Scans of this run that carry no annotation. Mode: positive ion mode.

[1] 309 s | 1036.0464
944.009:100 943.963:59 908.746:42 878.664:56 824.985:42 790.013:36 672.498:42 622.963:51 583.962:40 527.004:53 526.497:38 525.120:46 483.162:36 175.032:44

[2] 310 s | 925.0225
923.014:35 922.007:100 790.993:7 789.995:14 678.975:3 677.972:5 657.976:4 566.949:3 565.970:3 545.957:3 453.950:3 433.936:4 341.936:4 247.926:3

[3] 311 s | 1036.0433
946.209:43 944.973:45 944.000:63 943.953:50 869.502:39 862.228:41 637.633:37 528.486:46 526.499:43 500.174:43 411.066:37 211.998:46 115.033:100 96.998:44

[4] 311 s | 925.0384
923.009:38 922.008:100 789.991:11 678.965:3 677.977:8 657.976:3 565.964:6 545.951:3 454.930:2 453.951:4 432.943:2 321.932:2 317.930:2 250.902:2

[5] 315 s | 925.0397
923.100:4 923.008:41 922.006:100 921.853:3 807.976:3 790.990:5 789.991:17 677.971:10 657.954:6 565.966:5 563.969:3 341.936:3 321.931:4 238.958:3

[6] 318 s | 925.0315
923.006:42 922.008:100 790.990:5 789.989:14 678.982:4 677.970:12 657.975:3 565.966:8 545.966:4 453.952:3 433.952:4 321.926:4 247.927:4 175.990:3

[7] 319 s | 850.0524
808.984:31 808.004:100 777.094:20 742.382:22 676.019:22 672.664:24 598.110:20 478.093:22 452.944:23 429.926:19 416.131:23 385.096:25 215.064:22 184.145:20

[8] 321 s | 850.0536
808.999:71 807.997:100 765.453:37 740.885:38 695.987:61 681.801:37 675.972:35 600.463:41 583.948:39 503.926:41 481.974:43 341.240:36 228.986:39 99.895:43

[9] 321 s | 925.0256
923.012:46 922.011:100 791.003:5 789.989:13 678.968:3 677.978:10 566.943:3 565.963:5 543.960:3 453.948:5 433.940:3 342.917:4 247.935:5 175.991:4

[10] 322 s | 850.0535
808.008:100 807.269:21 786.760:23 782.117:21 711.707:20 675.971:23 675.759:25 618.847:24 523.962:21 500.847:26 339.950:21 319.932:20 243.978:24 227.927:22

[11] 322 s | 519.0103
515.916:82 411.963:96 359.247:82 315.098:100 312.950:71 271.062:71 263.960:87 263.029:71 251.875:73 227.933:80 167.938:93 163.862:76 148.042:78 136.042:91

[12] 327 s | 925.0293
923.007:34 922.012:100 791.060:3 791.000:6 789.998:16 678.971:5 677.971:10 675.993:3 566.946:4 565.960:4 453.945:5 433.952:4 321.933:3 247.933:3

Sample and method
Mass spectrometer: impact
Run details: run type: blank
Project: Psychotria Plant Extracts
